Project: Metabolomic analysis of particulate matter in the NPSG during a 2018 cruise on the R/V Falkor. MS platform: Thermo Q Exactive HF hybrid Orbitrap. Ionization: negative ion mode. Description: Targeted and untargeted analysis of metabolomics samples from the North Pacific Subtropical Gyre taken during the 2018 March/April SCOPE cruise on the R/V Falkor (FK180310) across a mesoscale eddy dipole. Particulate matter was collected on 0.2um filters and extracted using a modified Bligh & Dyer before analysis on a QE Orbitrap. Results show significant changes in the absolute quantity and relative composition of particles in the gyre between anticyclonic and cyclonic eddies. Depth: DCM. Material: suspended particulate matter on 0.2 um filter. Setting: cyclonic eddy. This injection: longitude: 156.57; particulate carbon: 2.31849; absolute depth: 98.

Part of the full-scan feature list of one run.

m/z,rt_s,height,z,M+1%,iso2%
131.035,767,4.8e5,-,-,-
120.056,767,4.7e5,-,-,-
171.067,767,4.6e5,-,-,-
122.035,767,3.8e5,-,-,-
134.035,767,3.6e5,-,-,-
90.009,767,3.3e5,-,-,-
150.066,767,3.1e5,-,-,-
133.051,767,3.0e5,-,-,-
187.061,767,2.0e5,-,-,-
184.062,767,1.6e5,-,-,-
149.046,767,1.6e5,-,-,-
183.067,767,1.3e5,-,-,-
119.024,767,1.2e5,-,-,-
133.040,767,9.7e4,-,-,-
123.055,768,2.5e5,-,-,-
84.008,768,1.5e5,-,-,-
147.067,768,1.5e5,-,-,-
226.054,768,9.9e4,-,-,-
144.056,769,2.0e5,-,-,-
189.077,769,1.9e5,-,-,-
116.024,769,1.3e5,-,-,-
103.039,769,1.2e5,-,-,-
560.875,769,1.1e5,-,-,-
148.051,770,4.3e5,-,-,-
81.045,770,3.5e5,-,-,-
95.024,770,3.0e5,-,-,-
65.997,770,2.6e5,-,-,-
175.062,770,2.6e5,-,-,-
94.913,770,2.3e5,-,-,-
60.974,770,2.0e5,-,-,-
138.066,770,1.7e5,-,-,-
97.065,770,1.4e5,-,-,-
60.869,771,5.5e5,-,-,-
191.056,772,1.6e5,-,-,-
217.072,772,8.7e4,-,-,-
219.175,773,2.2e5,-,-,-
155.071,774,1.1e5,-,-,-
135.982,774,7.7e4,-,-,-
65.013,775,3.0e5,-,-,-
128.034,775,1.4e5,-,-,-
110.035,775,1.2e5,-,-,-
116.019,775,1.2e5,-,-,-
137.035,775,1.1e5,-,-,-
111.055,777,1.9e5,-,-,-
367.036,777,1.3e5,-,-,-
157.086,777,1.3e5,-,-,-
82.029,777,4.4e5,-,-,-
82.040,777,3.1e5,-,-,-
60.947,777,3.0e5,-,-,-
112.985,777,1.5e5,-,-,-
61.036,778,2.7e5,-,-,-
210.908,778,2.5e5,-,-,-
60.957,778,2.2e5,-,-,-
84.008,778,1.6e5,-,-,-
198.078,779,1.6e5,-,-,-
256.877,780,3.8e5,-,-,-
91.021,780,2.6e5,-,-,-
336.834,781,3.1e5,-,-,-
89.023,782,2.1e5,-,-,-
114.935,783,3.3e5,-,-,-
103.998,784,3.6e5,-,-,-
164.934,786,3.5e5,-,-,-
86.024,786,3.1e5,-,-,-
316.871,788,4.2e5,-,-,-
111.946,788,3.4e5,-,-,-
198.919,789,6.2e5,-,-,-
294.891,789,5.9e5,-,-,-
227.322,789,5.8e5,-,-,-
757.814,789,5.8e5,-,-,-
548.746,789,5.0e5,-,-,-
735.845,789,5.0e5,-,-,-
627.790,789,4.7e5,-,-,-
198.927,789,4.6e5,-,-,-
644.818,789,3.7e5,-,-,-
178.912,790,2.9e5,-,-,-
96.888,791,5.8e5,-,-,-
100.959,791,5.7e5,-,-,-
512.796,791,4.7e5,-,-,-
526.777,791,3.9e5,-,-,-
75.008,791,3.2e5,-,-,-
96.923,791,3.1e5,-,-,-
195.630,791,2.6e5,-,-,-
96.870,792,6.6e5,-,-,-
96.889,793,5.7e5,-,-,-
533.770,793,5.5e5,-,-,-
97.047,793,5.0e5,-,-,-
97.207,793,3.4e5,-,-,-
740.789,793,3.1e5,-,-,-
61.036,793,2.4e5,-,-,-
96.983,794,3.8e5,-,-,-
97.029,795,5.5e5,-,-,-
107.944,795,4.3e5,-,-,-
115.039,797,4.8e5,-,-,-
527.826,797,6.1e5,-,-,-
316.871,797,3.5e5,-,-,-
117.018,797,3.4e5,-,-,-
87.008,798,5.4e5,-,-,-
644.817,798,2.9e5,-,-,-
96.923,799,3.2e5,-,-,-
78.918,800,3.8e5,-,-,-
